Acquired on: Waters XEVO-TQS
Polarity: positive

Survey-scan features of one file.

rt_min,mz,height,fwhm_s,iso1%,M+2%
8.79,623.194,7.0e6,205,-,-
8.79,584.533,6.8e6,59,-,-
8.79,579.348,6.3e6,70,-,-
8.85,665.696,1.1e7,464,-,-
8.90,533.645,9.5e6,328,-,-
8.90,540.366,8.8e6,73,-,-
8.95,754.730,8.2e6,116,-,-
8.95,518.666,7.0e6,19,-,-
8.95,608.024,6.7e6,59,-,-
9.01,540.622,6.5e6,22,-,-
9.16,561.937,5.9e6,16,-,-
9.22,609.881,8.0e6,16,-,-
9.32,683.810,2.4e7,25,-,-
9.32,683.938,2.3e7,22,-,-
9.32,683.874,2.3e7,25,-,-
9.32,684.066,2.2e7,25,-,-
9.32,684.002,2.1e7,32,-,-
9.32,683.746,2.1e7,28,-,-
9.32,684.130,2.0e7,32,-,-
9.32,683.618,2.0e7,25,-,-
9.32,684.195,1.8e7,25,-,-
9.32,683.682,1.8e7,28,-,-
9.32,684.258,1.7e7,47,-,-
9.32,683.554,1.7e7,22,-,-
9.32,684.322,1.7e7,25,-,-
9.32,684.963,1.7e7,28,-,-
9.32,684.643,1.6e7,28,-,-
9.32,684.835,1.6e7,25,-,-
9.32,684.706,1.5e7,28,-,-
9.32,684.514,1.5e7,25,-,-
9.32,686.051,1.5e7,28,-,-
9.32,684.771,1.5e7,19,-,-
9.32,684.899,1.5e7,22,-,-
9.32,685.219,1.4e7,32,-,-
9.32,685.027,1.4e7,57,-,-
9.32,683.490,1.4e7,32,-,-
9.32,685.091,1.4e7,22,-,-
9.32,684.579,1.4e7,32,-,-
9.32,685.731,1.3e7,28,-,-
9.32,686.115,1.2e7,16,-,-
9.32,685.987,1.2e7,22,-,-
9.32,685.155,1.2e7,44,-,-
9.32,685.859,1.2e7,16,-,-
9.32,685.667,1.2e7,19,-,-
9.32,685.347,1.2e7,25,-,-
9.32,686.179,1.1e7,13,-,-
9.32,685.795,1.1e7,28,-,-
9.32,685.539,1.1e7,16,-,-
9.32,685.411,1.0e7,13,-,-
9.32,686.371,8.6e6,13,-,-
9.32,686.307,8.6e6,13,-,-
9.37,684.387,1.5e7,19,-,-
9.37,684.450,1.4e7,60,-,-
9.37,685.603,1.3e7,16,-,-
9.37,685.923,1.2e7,22,-,-
9.37,685.283,1.0e7,25,-,-
9.37,685.475,9.5e6,13,-,-
9.37,388.144,7.1e6,41,-,-
9.43,757.867,2.9e7,16,-,-
9.43,757.803,2.8e7,19,-,-
9.43,757.675,2.4e7,22,-,-
9.43,757.739,2.4e7,22,-,-
9.43,757.931,2.3e7,22,-,-
9.43,758.827,2.2e7,19,-,-
9.43,758.123,2.2e7,19,-,-
9.43,757.547,2.1e7,19,-,-
9.43,758.315,2.1e7,19,-,-
9.43,759.019,2.0e7,19,-,-
9.43,758.635,2.0e7,19,-,-
9.43,757.611,2.0e7,22,-,-
9.43,758.187,1.9e7,19,-,-
9.43,758.955,1.9e7,19,-,-
9.43,758.891,1.9e7,19,-,-
9.43,759.787,1.9e7,16,-,-
9.43,758.443,1.8e7,16,-,-
9.43,760.043,1.8e7,25,-,-
9.43,758.379,1.8e7,22,-,-
9.43,759.531,1.7e7,16,-,-
9.43,759.915,1.7e7,19,-,-
9.43,759.979,1.7e7,25,-,-
9.43,759.147,1.7e7,19,-,-
9.43,759.083,1.6e7,19,-,-
9.43,759.211,1.6e7,19,-,-
9.43,759.403,1.6e7,16,-,-
9.43,759.723,1.6e7,19,-,-
9.43,757.483,1.6e7,16,-,-
9.43,759.595,1.5e7,16,-,-
9.43,760.107,1.5e7,19,-,-
9.43,760.363,1.4e7,13,-,-
9.43,516.746,1.1e7,13,-,-
9.43,760.427,1.1e7,13,-,-
9.43,487.941,7.4e6,16,-,-
9.43,798.767,7.0e6,41,-,-
9.43,388.016,6.8e6,28,-,-
9.48,758.059,2.5e7,22,-,-
9.48,757.995,2.3e7,19,-,-
9.48,758.699,2.1e7,16,-,-
9.48,758.763,2.0e7,19,-,-
9.48,758.251,2.0e7,22,-,-
9.48,758.507,1.9e7,19,-,-
9.48,758.571,1.7e7,19,-,-
9.48,759.851,1.7e7,16,-,-
9.48,759.659,1.6e7,19,-,-
9.48,759.275,1.6e7,22,-,-
9.48,760.299,1.5e7,16,-,-
9.48,759.467,1.5e7,22,-,-
9.48,760.171,1.5e7,28,-,-
9.48,759.339,1.5e7,16,-,-
9.48,760.235,1.3e7,16,-,-
9.48,760.555,9.4e6,13,-,-
9.48,761.003,8.3e6,13,-,-
9.48,487.877,8.2e6,28,-,-
9.53,542.414,1.2e7,19,-,-
9.53,542.542,1.0e7,22,-,-
9.59,832.050,1.0e7,13,-,-
9.59,542.478,1.0e7,19,-,-
9.59,542.222,1.0e7,22,-,-
9.59,832.178,9.9e6,13,-,-
9.59,542.606,9.6e6,22,-,-
9.59,542.286,9.5e6,32,-,-
9.59,832.242,8.2e6,13,-,-
9.59,542.030,8.1e6,19,-,-
9.59,542.158,7.9e6,22,-,-
9.64,542.350,1.0e7,19,-,-
9.64,831.986,9.8e6,13,-,-
9.64,833.586,8.4e6,13,-,-
9.69,570.067,1.7e7,38,-,-
9.69,570.707,1.6e7,51,-,-
9.69,570.771,1.4e7,38,-,-
9.69,569.939,1.1e7,35,-,-
9.69,570.899,1.1e7,25,-,-
9.69,570.963,1.0e7,22,-,-
9.69,571.347,8.4e6,28,-,-
9.74,570.579,2.0e7,44,-,-
9.74,570.131,1.8e7,51,-,-
9.74,570.259,1.7e7,38,-,-
9.74,570.003,1.7e7,28,-,-
9.74,571.283,1.0e7,22,-,-
9.74,571.411,1.0e7,22,-,-
9.74,571.219,9.5e6,25,-,-
9.74,571.539,9.3e6,16,-,-
9.74,571.667,8.5e6,16,-,-
9.80,570.195,2.0e7,32,-,-
9.80,571.475,9.2e6,28,-,-
9.80,571.027,8.7e6,16,-,-
9.80,571.603,7.1e6,13,-,-
9.85,570.323,2.0e7,41,-,-
9.85,570.643,2.0e7,38,-,-
9.85,570.835,1.2e7,28,-,-
9.85,496.198,8.5e6,25,-,-
9.95,752.362,1.1e7,174,-,-
9.95,750.378,9.5e6,132,-,-
9.95,610.073,8.3e6,95,-,-
10.01,752.426,1.0e7,76,-,-
10.01,753.770,1.0e7,127,-,-
10.01,562.449,9.6e6,92,-,-
10.01,752.490,7.7e6,60,-,-
10.01,562.513,7.6e6,35,-,-
10.06,754.538,1.1e7,250,-,-
10.06,474.498,1.0e7,35,-,-
10.06,474.562,8.7e6,35,-,-
10.06,684.514,8.6e6,22,-,-
10.06,518.538,8.0e6,28,-,-
10.17,794.286,1.2e7,32,-,-
10.17,609.625,7.8e6,28,-,-
10.22,794.414,1.2e7,32,-,-
10.22,797.871,1.1e7,187,-,-
10.22,711.270,9.8e6,259,-,-
10.22,666.720,9.7e6,28,-,-
10.22,606.232,8.4e6,32,-,-
10.27,794.478,1.3e7,38,-,-
10.27,794.670,1.2e7,25,-,-
10.27,794.351,1.2e7,32,-,-
10.27,820.465,1.0e7,28,-,-
10.27,609.945,1.0e7,104,-,-
10.27,794.094,9.5e6,22,-,-
10.27,610.137,9.2e6,60,-,-
10.27,496.198,8.7e6,19,-,-
10.32,808.432,1.3e7,25,-,-
10.32,808.368,1.1e7,38,-,-
10.32,794.607,1.0e7,28,-,-
10.32,794.222,1.0e7,19,-,-
10.32,794.543,1.0e7,35,-,-
10.32,794.030,9.8e6,19,-,-
10.32,820.593,9.3e6,25,-,-
10.38,820.273,1.1e7,32,-,-
10.38,820.337,1.1e7,32,-,-
10.38,808.560,1.1e7,22,-,-
10.38,820.401,1.1e7,25,-,-
10.38,808.496,1.1e7,32,-,-
10.38,808.176,1.0e7,35,-,-
10.38,808.624,1.0e7,32,-,-
10.38,794.159,9.5e6,28,-,-
10.38,754.602,9.5e6,426,-,-
10.38,665.696,9.0e6,47,-,-
10.38,808.688,8.5e6,19,-,-
10.38,609.753,8.2e6,85,-,-
10.38,794.863,8.0e6,19,-,-
10.43,808.304,1.3e7,35,-,-
10.43,808.240,1.1e7,28,-,-
10.43,822.065,1.0e7,32,-,-
10.43,822.449,1.0e7,35,-,-
10.43,820.209,9.8e6,19,-,-
10.43,797.807,9.4e6,95,-,-
10.43,609.817,9.3e6,92,-,-
10.43,822.001,8.0e6,35,-,-
10.43,807.984,7.9e6,19,-,-
10.43,820.849,7.8e6,22,-,-
10.48,606.360,1.1e7,171,-,-
10.53,609.689,9.3e6,47,-,-
10.53,474.050,9.3e6,193,-,-
10.53,474.114,9.1e6,139,-,-
10.53,496.518,8.5e6,85,-,-
10.53,584.725,8.4e6,22,-,-
10.53,709.477,8.4e6,25,-,-
10.53,621.658,8.2e6,28,-,-
10.53,528.524,8.1e6,54,-,-
10.59,822.321,1.2e7,32,-,-
10.59,496.454,1.0e7,146,-,-
10.59,609.881,1.0e7,114,-,-
10.59,496.326,1.0e7,304,-,-
10.59,822.129,1.0e7,35,-,-
10.59,822.193,1.0e7,32,-,-
10.59,822.257,9.8e6,51,-,-
10.59,798.575,9.4e6,44,-,-
10.59,518.090,9.3e6,38,-,-
10.59,711.398,9.2e6,47,-,-
10.59,518.154,9.0e6,28,-,-
10.59,798.639,9.0e6,35,-,-
10.64,798.191,1.1e7,835,-,-
10.64,606.424,1.1e7,209,-,-
10.64,562.193,1.0e7,73,-,-
10.64,822.705,9.4e6,35,-,-
10.64,822.513,9.3e6,38,-,-
10.64,460.159,9.2e6,70,-,-
10.64,797.743,8.4e6,28,-,-
10.64,583.957,8.2e6,22,-,-
10.69,822.385,1.0e7,32,-,-
10.69,628.443,9.9e6,76,-,-
10.69,822.641,9.7e6,19,-,-
10.69,562.578,9.6e6,95,-,-
10.69,628.315,9.5e6,63,-,-
10.69,388.528,8.8e6,41,-,-
10.69,446.525,8.3e6,41,-,-
10.69,622.810,7.3e6,25,-,-
10.75,606.168,9.0e6,101,-,-
10.80,562.129,1.1e7,79,-,-
10.80,610.009,9.1e6,95,-,-
10.80,606.488,8.0e6,54,-,-
10.80,528.652,8.0e6,35,-,-
10.80,387.824,7.8e6,41,-,-
10.85,797.999,1.2e7,288,-,-
10.90,750.378,7.8e6,38,-,-
10.90,240.586,7.3e6,57,-,-
10.96,539.854,9.5e6,35,-,-
10.96,540.622,9.1e6,54,-,-
10.96,606.296,9.0e6,174,-,-
10.96,666.720,8.4e6,47,-,-
10.96,570.003,7.7e6,22,-,-
11.01,570.643,8.5e6,44,-,-
11.01,473.922,7.7e6,82,-,-
11.06,797.935,1.1e7,664,-,-
11.06,489.669,8.4e6,63,-,-
11.06,445.693,7.3e6,28,-,-
11.11,473.986,1.0e7,76,-,-
11.11,496.262,9.4e6,60,-,-
11.22,621.658,8.1e6,19,-,-
11.27,430.329,8.4e6,47,-,-
11.27,540.750,7.5e6,41,-,-
11.33,518.154,9.4e6,38,-,-
11.33,606.104,8.2e6,19,-,-
11.33,606.040,7.9e6,25,-,-
11.38,628.379,9.4e6,127,-,-
11.38,711.398,7.1e6,44,-,-
11.43,430.393,8.5e6,111,-,-
11.43,665.696,8.2e6,95,-,-
11.43,562.001,8.1e6,47,-,-
11.43,622.746,7.7e6,28,-,-
11.48,606.552,8.5e6,19,-,-
11.48,628.571,8.2e6,79,-,-
11.54,239.754,7.8e6,54,-,-
11.59,584.085,1.1e7,76,-,-
11.59,533.645,7.5e6,38,-,-
11.59,628.635,7.3e6,28,-,-
11.64,488.325,9.0e6,25,-,-
11.64,583.957,8.8e6,60,-,-
11.69,528.076,9.2e6,70,-,-
11.69,430.265,7.8e6,35,-,-
11.80,540.110,9.4e6,158,-,-
11.85,584.725,9.1e6,95,-,-
11.85,584.981,8.7e6,19,-,-
11.91,585.045,6.6e6,28,-,-
11.96,518.090,8.8e6,89,-,-
11.96,709.477,7.7e6,28,-,-
11.96,488.261,7.4e6,35,-,-
11.96,598.999,7.3e6,22,-,-
11.96,517.834,7.0e6,32,-,-
12.01,518.538,9.1e6,209,-,-
12.01,496.390,8.9e6,108,-,-
12.01,606.104,8.3e6,28,-,-
12.01,528.716,8.1e6,22,-,-
12.01,628.891,6.8e6,25,-,-
12.06,518.474,1.0e7,142,-,-
12.06,627.995,7.8e6,41,-,-
12.06,628.955,7.3e6,28,-,-
12.12,628.635,9.4e6,57,-,-
12.12,754.602,8.4e6,32,-,-
12.17,303.644,1.5e7,307,-,-
12.17,325.921,8.1e6,89,-,-
12.17,518.026,7.8e6,57,-,-
12.17,683.938,6.8e6,25,-,-
12.22,474.562,9.3e6,76,-,-
12.22,578.708,8.9e6,32,-,-
12.22,446.525,7.2e6,22,-,-
12.27,686.947,7.8e6,25,-,-
12.27,599.127,7.1e6,38,-,-
12.33,540.750,8.0e6,66,-,-
12.33,585.109,6.8e6,22,-,-
12.38,528.140,9.2e6,79,-,-
12.38,539.918,8.2e6,47,-,-
12.38,555.216,7.6e6,32,-,-
12.43,628.699,8.7e6,38,-,-
12.43,606.552,8.2e6,66,-,-
12.43,687.075,7.8e6,54,-,-
12.43,460.608,7.6e6,22,-,-
12.49,622.682,9.9e6,578,-,-
12.54,540.686,8.4e6,108,-,-
12.59,326.626,8.7e6,104,-,-
12.59,583.957,8.2e6,22,-,-
12.64,562.001,1.2e7,38,-,-
12.64,584.085,1.1e7,60,-,-
12.64,518.218,1.0e7,212,-,-
12.64,540.558,9.5e6,244,-,-
12.64,584.853,8.8e6,95,-,-
12.64,606.168,8.6e6,41,-,-
12.64,473.922,7.8e6,19,-,-
12.70,540.942,7.0e6,16,-,-
12.75,540.046,8.3e6,38,-,-
12.80,180.791,7.8e6,35,-,-
12.80,488.069,7.2e6,44,-,-
12.85,570.131,8.5e6,101,-,-
12.85,750.378,8.0e6,79,-,-
12.91,797.935,8.2e6,41,-,-
12.91,665.696,7.8e6,79,-,-
12.91,517.898,7.7e6,35,-,-
12.91,753.770,7.7e6,54,-,-
12.91,534.669,7.2e6,32,-,-
12.91,583.893,7.0e6,25,-,-
12.96,180.983,8.1e6,19,-,-
12.96,473.986,8.0e6,32,-,-
13.01,584.021,9.3e6,199,-,-
13.01,528.652,8.9e6,76,-,-
13.01,561.937,7.6e6,19,-,-
13.07,562.578,1.0e7,101,-,-
13.07,797.807,7.3e6,60,-,-
13.12,487.941,9.5e6,89,-,-
13.12,518.026,8.8e6,35,-,-
13.12,180.855,8.7e6,70,-,-
13.17,798.511,8.6e6,60,-,-
13.17,606.616,7.8e6,32,-,-
13.22,797.871,8.9e6,70,-,-
13.28,570.195,8.7e6,22,-,-
13.28,598.871,7.2e6,57,-,-
13.33,628.571,9.2e6,57,-,-
13.33,516.746,9.1e6,54,-,-
13.33,388.592,8.5e6,35,-,-
13.33,180.919,8.4e6,57,-,-
13.33,585.045,8.2e6,19,-,-
13.33,584.981,7.4e6,22,-,-
13.38,555.024,7.1e6,32,-,-
13.43,528.076,9.1e6,35,-,-
13.49,474.562,8.7e6,51,-,-
13.49,752.362,8.7e6,57,-,-
13.54,798.575,8.3e6,35,-,-
13.59,584.917,1.0e7,85,-,-
13.65,334.820,8.6e6,25,-,-
13.65,139.561,7.9e6,47,-,-
13.70,181.111,9.4e6,60,-,-
13.70,539.982,8.9e6,158,-,-
13.70,628.635,8.7e6,66,-,-
13.70,666.720,7.6e6,22,-,-
13.75,402.676,7.6e6,22,-,-
13.75,753.770,7.1e6,44,-,-
13.80,628.507,9.7e6,212,-,-
13.80,181.175,9.0e6,79,-,-
13.80,445.757,8.9e6,95,-,-
13.80,181.047,8.5e6,85,-,-
13.80,539.918,8.4e6,38,-,-
13.80,473.922,8.2e6,57,-,-
13.80,583.957,8.1e6,28,-,-
13.80,711.398,7.9e6,38,-,-
13.80,473.986,7.7e6,25,-,-
13.86,325.921,7.9e6,79,-,-
13.91,570.259,9.2e6,51,-,-
13.91,555.088,7.5e6,35,-,-
13.96,430.329,8.6e6,25,-,-
13.96,516.746,7.4e6,28,-,-
14.01,460.543,9.4e6,253,-,-
14.07,488.133,7.5e6,57,-,-
14.07,496.134,7.3e6,38,-,-
